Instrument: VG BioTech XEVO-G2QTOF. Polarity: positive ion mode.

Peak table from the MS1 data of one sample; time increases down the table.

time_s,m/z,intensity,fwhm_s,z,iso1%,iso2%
88,169.036,4.2e2,1,-,-,-
88,177.039,5.1e2,2,-,-,-
89,358.105,5.5e2,1,-,-,-
90,182.986,3.6e2,1,-,-,-
90,186.960,5.0e2,1,-,-,-
90,163.941,3.4e2,1,-,-,-
90,159.967,4.2e2,3,-,-,-
91,117.936,3.7e2,1,-,-,-
91,143.960,5.7e2,7,1,9,-
91,135.948,3.7e2,2,-,-,-
91,150.061,5.8e2,1,-,-,-
92,308.095,5.7e2,1,-,-,-
92,186.957,6.5e2,4,-,-,-
92,233.116,3.5e2,1,-,-,-
93,163.942,3.8e2,6,-,-,-
93,146.065,3.6e2,1,-,-,-
94,233.113,5.7e2,1,-,-,-
94,197.050,3.4e2,3,-,-,-
94,97.970,4.7e2,2,-,-,-
97,135.946,5.2e2,2,-,-,-
98,182.986,4.6e2,2,-,-,-
98,158.004,4.1e2,0,-,-,-
99,491.977,3.7e2,4,1,22,-
99,128.951,6.9e2,3,-,-,-
100,164.072,3.6e2,1,-,-,-
100,198.042,3.9e2,1,-,-,-
101,171.150,3.6e2,1,-,-,-
101,96.962,3.4e2,1,-,-,-
101,411.014,6.0e2,2,-,-,-
101,163.942,3.4e2,2,-,-,-
102,186.957,7.3e2,8,-,-,-
102,130.967,6.5e2,4,1,10,-
103,113.964,8.7e2,4,-,-,-
103,197.048,5.0e2,1,-,-,-
104,396.056,3.7e2,1,-,-,-
104,143.961,3.5e2,1,-,-,-
104,326.971,4.8e2,1,-,-,-
104,380.087,3.4e2,1,-,-,-
104,229.156,3.9e2,2,-,-,-
104,229.972,3.8e2,2,-,-,-
104,182.986,3.4e2,1,-,-,-
105,396.051,6.5e2,2,-,-,-
105,476.005,5.8e2,0,-,-,-
105,256.961,5.0e2,2,-,-,-
105,117.037,3.8e2,1,-,-,-
105,412.015,7.6e2,2,-,-,-
105,98.060,4.8e2,1,-,-,-
105,929.013,4.1e2,1,-,-,-
105,214.129,4.0e2,1,-,-,-
105,361.100,3.4e2,1,-,-,-
105,491.976,7.9e2,3,-,-,-
105,87.027,7.2e2,2,-,-,-
105,438.056,5.6e2,2,-,-,-
105,118.069,4.6e2,1,-,-,-
105,229.153,5.3e2,1,-,-,-
105,928.014,7.0e2,2,-,-,-
105,129.059,6.4e2,2,-,-,-
105,796.161,3.7e2,1,-,-,-
105,98.061,5.0e2,2,-,-,-
105,133.032,8.1e2,3,-,-,-
105,215.103,4.1e2,2,-,-,-
106,129.062,6.2e2,2,-,-,-
106,84.045,8.5e2,2,-,-,-
106,117.020,5.0e2,1,-,-,-
106,325.076,7.3e2,1,-,-,-
106,84.046,6.6e2,1,-,-,-
106,380.082,5.0e2,3,-,-,-
106,120.066,4.5e2,2,-,-,-
106,131.053,6.3e2,3,-,-,-
106,162.077,5.8e2,1,-,-,-
106,412.008,4.8e2,1,-,-,-
106,256.128,3.6e2,2,-,-,-
106,233.115,4.4e2,1,-,-,-
106,312.132,4.3e2,2,-,-,-
106,285.942,4.3e2,1,-,-,-
107,213.965,4.9e2,1,-,-,-
107,233.112,4.3e2,1,-,-,-
107,130.968,4.4e2,1,-,-,-
107,227.103,4.0e2,2,-,-,-
107,332.139,3.9e2,2,-,-,-
108,198.044,6.0e2,1,-,-,-
108,252.992,3.6e2,2,-,-,-
108,170.066,3.7e2,1,-,-,-
108,241.155,8.1e2,3,-,-,-
108,113.036,6.9e2,2,-,-,-
108,215.129,3.4e2,1,-,-,-
108,229.157,4.6e2,1,-,-,-
108,128.952,3.6e2,1,-,-,-
108,186.958,6.4e2,1,-,-,-
109,619.133,6.1e2,2,-,-,-
109,184.088,3.8e2,2,-,-,-
109,111.021,3.7e2,3,-,-,-
109,85.030,5.9e2,2,-,-,-
110,166.074,6.6e2,2,1,16,-
110,309.024,3.9e2,1,-,-,-
110,228.075,4.0e2,1,-,-,-
110,145.050,8.1e2,2,-,-,-
110,471.115,7.4e2,1,-,-,-
110,424.068,7.3e2,2,1,39,-
110,257.000,5.4e2,1,-,-,-
110,307.080,4.9e2,2,-,-,-
110,309.029,4.0e2,2,-,-,-
110,215.132,3.6e2,1,-,-,-
110,127.040,8.5e2,2,-,-,-
110,163.061,3.6e2,2,-,-,-
110,182.986,3.5e2,3,-,-,-
110,248.115,4.1e2,2,-,-,-
111,379.031,4.5e2,2,-,-,-
111,314.183,3.4e2,2,-,-,-
111,97.029,3.6e2,2,-,-,-
111,334.000,3.5e2,2,-,-,-
111,241.156,8.0e2,3,-,-,-
111,186.957,7.2e2,5,-,-,-
111,130.052,5.0e2,1,-,-,-
111,213.984,3.5e2,1,-,-,-
112,269.108,6.8e2,2,-,-,-
112,113.965,7.1e2,6,-,-,-
112,289.973,3.6e2,1,-,-,-
112,380.041,5.5e2,1,-,-,-
112,381.050,3.6e2,1,-,-,-
112,217.952,4.0e2,2,-,-,-
112,189.958,3.5e2,1,-,-,-
112,217.950,3.4e2,1,-,-,-
113,269.113,3.9e2,1,-,-,-
113,228.089,7.5e2,2,-,-,-
113,228.969,3.8e2,3,-,-,-
113,358.104,4.1e2,1,-,-,-
114,128.072,4.4e2,1,-,-,-
114,226.070,4.7e2,1,-,-,-
114,196.047,4.0e2,1,-,-,-
115,182.080,5.0e2,1,-,-,-
115,200.129,4.1e2,2,-,-,-
115,136.064,3.7e2,1,-,-,-
115,110.020,4.2e2,3,-,-,-
115,165.058,3.9e2,1,-,-,-
115,241.158,5.4e2,2,-,-,-
115,152.059,5.2e2,1,-,-,-
116,128.952,6.9e2,2,-,-,-
116,214.128,5.7e2,3,-,-,-
116,299.116,5.1e2,2,1,17,-
116,152.056,3.5e2,1,-,-,-
117,583.170,7.3e2,2,1,35,-
117,425.027,4.1e2,2,1,41,-
117,142.068,4.0e2,1,-,-,-
117,134.108,3.4e2,1,-,-,-
117,583.161,5.4e2,0,-,-,-
118,137.065,5.4e2,1,-,-,-
118,212.058,3.4e2,1,-,-,-
119,158.005,3.8e2,2,-,-,-
119,241.154,4.9e2,1,-,-,-
120,140.036,4.3e2,2,-,-,-
120,229.154,4.7e2,1,-,-,-
121,182.986,4.5e2,3,-,-,-
121,342.143,5.1e2,2,-,-,-
121,112.022,3.6e2,1,-,-,-
121,229.156,7.8e2,2,-,-,-
122,89.508,4.4e2,1,-,-,-
122,241.154,3.8e2,1,-,-,-
122,171.994,3.9e2,3,-,-,-
122,342.135,3.6e2,1,-,-,-
123,182.986,5.3e2,1,-,-,-
123,195.070,7.2e2,2,-,-,-
124,203.083,3.7e2,2,-,-,-
124,169.979,3.6e2,2,-,-,-
124,203.080,4.3e2,1,-,-,-
124,178.051,6.4e2,2,-,-,-
124,153.042,5.0e2,4,-,-,-
124,306.045,6.0e2,1,-,-,-
125,306.040,5.0e2,4,-,-,-
125,275.112,8.7e2,3,-,-,-
125,158.004,5.0e2,4,-,-,-
125,291.083,3.7e2,1,-,-,-
125,306.037,4.3e2,2,-,-,-
125,304.151,3.6e2,3,-,-,-
127,318.043,3.5e2,1,-,-,-
127,86.097,3.4e2,2,-,-,-
127,233.984,5.0e2,3,-,-,-
127,310.182,4.2e2,1,-,-,-
128,287.111,5.0e2,3,-,-,-
128,310.188,4.7e2,3,-,-,-
128,89.508,4.5e2,1,-,-,-
129,204.087,4.8e2,1,-,-,-
130,158.004,5.1e2,6,-,-,-
130,110.021,6.2e2,2,-,-,-
130,421.160,5.1e2,1,-,-,-
130,158.006,3.9e2,1,-,-,-
131,171.993,3.8e2,3,-,-,-
131,139.040,3.8e2,1,-,-,-
132,192.066,7.2e2,1,-,-,-
132,279.136,6.3e2,1,-,-,-
132,89.508,4.4e2,2,-,-,-
132,151.080,3.9e2,1,-,-,-
134,302.125,4.4e2,1,-,-,-
134,171.150,3.8e2,3,-,-,-
134,182.985,6.6e2,2,-,-,-
134,180.061,3.5e2,1,-,-,-
135,302.123,7.5e2,3,-,-,-
135,89.504,4.2e2,1,-,-,-
135,302.126,7.2e2,2,1,16,-
135,98.512,3.4e2,1,-,-,-
